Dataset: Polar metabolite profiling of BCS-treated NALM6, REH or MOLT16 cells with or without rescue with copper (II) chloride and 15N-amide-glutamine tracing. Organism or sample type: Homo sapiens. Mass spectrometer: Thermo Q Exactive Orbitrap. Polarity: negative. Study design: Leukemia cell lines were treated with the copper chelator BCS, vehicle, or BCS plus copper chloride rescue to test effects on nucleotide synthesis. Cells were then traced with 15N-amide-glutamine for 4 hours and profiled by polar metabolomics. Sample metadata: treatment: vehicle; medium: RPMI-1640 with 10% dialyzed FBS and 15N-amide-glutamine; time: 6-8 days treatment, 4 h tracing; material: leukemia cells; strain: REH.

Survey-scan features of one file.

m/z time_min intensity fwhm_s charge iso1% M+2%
365.036 11.74 3.5e5 25 1 15 15
165.033 11.74 2.5e5 9 - - -
343.032 11.74 1.7e5 16 - - -
669.041 11.76 1.5e5 9 - - -
461.017 11.76 1.5e5 9 - - -
439.035 11.76 9.8e5 12 - - -
135.038 11.76 3.8e5 21 - - -
348.058 11.76 3.2e5 21 - - -
156.014 11.76 1.9e5 465 - - -
336.027 11.76 1.7e5 10 - - -
367.051 11.78 3.5e5 13 - - -
312.009 11.79 6.9e5 34 - - -
405.048 11.79 3.7e5 15 - - -
168.982 11.79 3.3e5 13 - - -
440.999 11.79 2.3e5 9 - - -
362.085 11.79 2.3e5 14 1 10 -
197.978 11.79 1.7e5 12 - - -
410.103 11.79 1.6e5 17 - - -
406.044 11.81 1.1e6 19 1 16 -
417.054 11.81 7.1e5 12 - - -
237.026 11.81 4.6e5 27 - - -
267.036 11.81 1.1e6 15 - - -
443.014 11.81 4.9e5 12 1 23 -
140.982 11.81 2.9e5 12 - - -
419.069 11.81 2.6e5 9 - - -
396.971 11.81 2.5e5 9 - - -
408.060 11.81 2.2e5 18 - - -
671.056 11.81 2.2e5 10 1 19 -
353.054 11.81 2.1e5 11 1 21 -
199.172 11.81 1.6e5 82 - - -
440.039 11.81 1.5e5 10 - - -
424.055 11.83 1.8e6 19 - - -
383.065 11.83 1.8e5 10 - - -
100.989 11.84 1.8e6 12 - - -
87.009 11.84 1.7e6 15 - - -
578.961 11.84 5.9e5 24 1 30 15
423.058 11.84 5.3e5 18 - - -
112.990 11.84 2.9e5 49 - - -
393.049 11.84 2.5e5 14 - - -
449.037 11.84 2.5e5 10 - - -
285.026 11.84 2.5e5 13 1 16 -
232.011 11.84 2.3e5 21 - - -
397.044 11.84 2.0e5 12 - - -
485.060 11.84 1.9e5 10 - - -
193.036 11.84 1.9e5 12 - - -
397.062 11.84 1.9e5 19 - - -
170.011 11.84 1.8e5 64 - - -
441.051 11.86 1.8e6 12 1 13 5
409.100 11.86 8.9e5 21 - - -
336.058 11.86 7.8e5 16 1 13 -
99.009 11.86 6.8e5 55 - - -
453.090 11.86 2.9e5 27 - - -
305.070 11.86 2.4e5 8 - - -
279.036 11.86 2.4e5 13 - - -
173.027 11.86 2.0e5 19 - - -
288.977 11.86 1.7e5 18 1 27 -
191.038 11.86 1.6e5 15 - - -
611.146 11.88 1.0e6 15 1 27 16
673.072 11.88 3.4e5 10 1 24 -
242.032 11.89 6.0e5 13 - - -
617.154 11.89 3.9e5 13 1 26 8
304.000 11.89 3.7e5 12 - - -
305.063 11.89 3.1e5 10 1 17 -
457.025 11.89 1.9e5 12 - - -
209.040 11.89 1.9e5 12 - - -
134.049 11.89 1.5e5 34 - - -
443.027 11.91 1.5e5 14 - - -
304.997 11.91 1.4e6 12 1 8 -
201.053 11.91 4.7e5 16 - - -
340.983 11.91 4.2e5 12 1 15 -
233.012 11.91 3.7e5 12 - - -
245.012 11.91 3.6e5 10 - - -
222.937 11.91 1.7e5 12 - - -
262.026 11.91 1.6e5 10 - - -
306.016 11.93 2.1e6 10 - - -
410.992 11.93 1.6e5 11 - - -
364.053 11.94 8.1e5 14 1 20 -
321.008 11.94 5.9e5 14 - - -
263.022 11.94 5.8e5 10 - - -
235.028 11.94 5.0e5 18 - - -
322.972 11.94 4.5e5 12 1 6 -
418.960 11.94 3.5e5 10 - - -
161.028 11.94 2.9e5 13 - - -
289.002 11.94 2.5e5 13 - - -
299.917 11.94 1.8e5 9 1 28 -
133.016 11.96 2.4e6 37 1 5 -
298.918 11.96 1.8e6 10 - - -
296.027 11.96 7.7e5 19 - - -
128.970 11.96 5.6e5 13 - - -
290.948 11.96 3.1e5 10 - - -
277.018 11.96 2.9e5 16 - - -
204.981 11.96 2.2e5 12 - - -
221.940 11.96 2.0e5 13 - - -
588.077 11.96 2.0e5 13 1 23 -
185.988 11.96 1.9e5 24 - - -
425.058 11.96 1.7e5 28 - - -
591.068 11.98 2.8e5 13 - - -
148.956 11.99 2.0e6 12 - - -
166.976 11.99 2.9e5 12 - - -
338.967 11.99 2.4e5 13 - - -
